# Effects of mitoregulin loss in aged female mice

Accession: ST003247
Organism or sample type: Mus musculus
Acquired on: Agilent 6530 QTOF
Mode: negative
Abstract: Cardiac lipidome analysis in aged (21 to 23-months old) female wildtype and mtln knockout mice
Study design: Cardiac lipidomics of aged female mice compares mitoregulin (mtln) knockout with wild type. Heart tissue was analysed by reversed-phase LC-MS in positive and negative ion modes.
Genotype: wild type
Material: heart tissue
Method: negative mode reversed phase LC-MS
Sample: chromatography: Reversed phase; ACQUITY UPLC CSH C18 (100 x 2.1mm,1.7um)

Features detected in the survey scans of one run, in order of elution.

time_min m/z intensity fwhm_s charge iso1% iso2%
5.18 465.3 3.2e2 3 - - -
5.20 1023.6 4.0e2 3 - - -
5.20 351.3 3.3e2 4 - - -
5.20 485.3 3.0e2 6 - - -
5.20 265.1 2.8e2 4 - - -
5.22 100.9 4.1e2 9 - - -
5.30 793.5 3.3e2 3 - - -
5.31 870.5 4.4e2 7 - - -
5.35 318.7 2.5e2 6 - - -
5.38 743.5 3.2e2 6 - - -
5.39 978.6 3.8e2 4 - - -
5.40 580.3 5.5e2 4 - - -
5.43 866.6 5.3e2 7 - - -
5.45 449.3 2.9e2 6 - - -
5.49 609.5 3.5e2 3 - - -
5.50 854.5 3.6e2 5 - - -
5.62 346.2 5.2e2 4 - - -
5.65 621.4 3.2e2 3 - - -
5.67 894.6 4.5e2 26 - - -
5.67 677.4 3.2e2 4 - - -
5.69 881.5 2.8e2 3 - - -
5.70 869.5 3.6e2 6 - - -
5.70 830.5 3.2e2 5 - - -
5.72 165.0 3.9e2 4 - - -
5.74 501.2 4.2e2 7 - - -
5.77 652.5 4.9e2 7 - - -
5.78 449.3 4.4e2 26 - - -
5.80 857.5 4.5e2 4 - - -
5.80 866.6 4.2e2 6 - - -
5.82 846.5 3.7e2 8 - - -
5.84 440.4 5.1e2 4 - - -
5.89 743.5 3.3e2 11 - - -
5.90 723.4 2.8e2 3 - - -
5.91 789.1 4.6e2 3 - - -
5.94 409.3 4.6e2 16 - - -
5.94 183.0 3.0e2 10 - - -
5.96 485.3 4.9e2 9 - - -
5.96 875.6 3.1e2 5 - - -
5.99 807.5 2.8e2 10 - - -
6.00 705.4 3.3e2 11 - - -
6.04 632.5 3.9e2 4 - - -
6.04 749.5 3.4e2 4 - - -
6.07 907.5 4.6e2 4 - - -
6.10 449.3 4.2e2 10 - - -
6.12 1205.7 4.1e2 6 1 91 -
6.12 183.0 3.3e2 7 - - -
6.13 661.3 5.3e2 4 1 58 -
6.13 1243.7 4.0e2 4 - - -
6.14 1335.7 4.9e2 4 1 71 -
6.14 916.5 4.3e2 6 - - -
6.17 492.4 3.6e2 25 - - -
6.17 786.5 3.0e2 5 - - -
6.19 842.5 2.8e2 4 - - -
6.21 736.5 4.6e2 6 - - -
6.22 1135.7 4.4e2 4 - - -
6.22 814.5 3.2e2 4 - - -
6.23 864.5 3.0e2 4 - - -
6.26 1590.0 4.0e2 4 1 104 -
6.27 804.5 4.4e2 4 - - -
6.29 819.5 5.2e2 10 1 55 -
6.29 816.5 3.6e2 6 - - -
6.32 807.5 2.9e2 4 - - -
6.34 765.6 3.1e2 3 - - -
6.34 449.3 2.9e2 7 - - -
6.38 924.6 3.6e2 4 - - -
6.41 313.1 3.2e2 3 - - -
6.44 1566.0 4.1e2 4 1 96 -
6.48 583.3 5.5e2 12 - - -
6.48 744.5 2.6e2 4 - - -
6.51 778.6 2.8e2 4 - - -
6.55 996.7 3.7e2 4 - - -
6.58 894.6 4.6e2 5 - - -
6.61 712.5 5.4e2 9 1 53 -
6.61 832.5 4.3e2 6 - - -
6.61 725.5 3.9e2 3 - - -
6.65 784.5 4.2e2 4 - - -
6.66 926.6 5.4e2 4 - - -
6.68 866.6 5.3e2 6 - - -
6.70 902.6 4.2e2 6 - - -
6.72 760.5 3.2e2 4 - - -
6.72 792.5 2.9e2 4 - - -
6.72 1547.1 2.8e2 4 - - -
6.76 235.8 5.5e2 3 - - -
6.76 137.3 3.4e2 3 - - -
6.77 969.6 5.5e2 4 - - -
6.77 235.7 4.7e2 3 - - -
6.77 137.2 3.7e2 3 - - -
6.77 235.6 2.8e2 3 - - -
6.85 842.5 5.5e2 10 - - -
6.86 694.5 5.4e2 11 - - -
6.86 1602.1 4.8e2 4 1 115 -
6.86 925.6 3.0e2 4 - - -
6.87 908.6 5.3e2 4 - - -
6.87 866.5 4.7e2 5 - - -
6.87 784.6 4.7e2 6 - - -
6.89 958.5 5.5e2 5 1 53 -
6.89 819.5 5.2e2 5 1 76 -
6.89 700.5 4.4e2 3 - - -
6.89 311.2 4.3e2 4 - - -
6.89 893.6 3.9e2 4 - - -
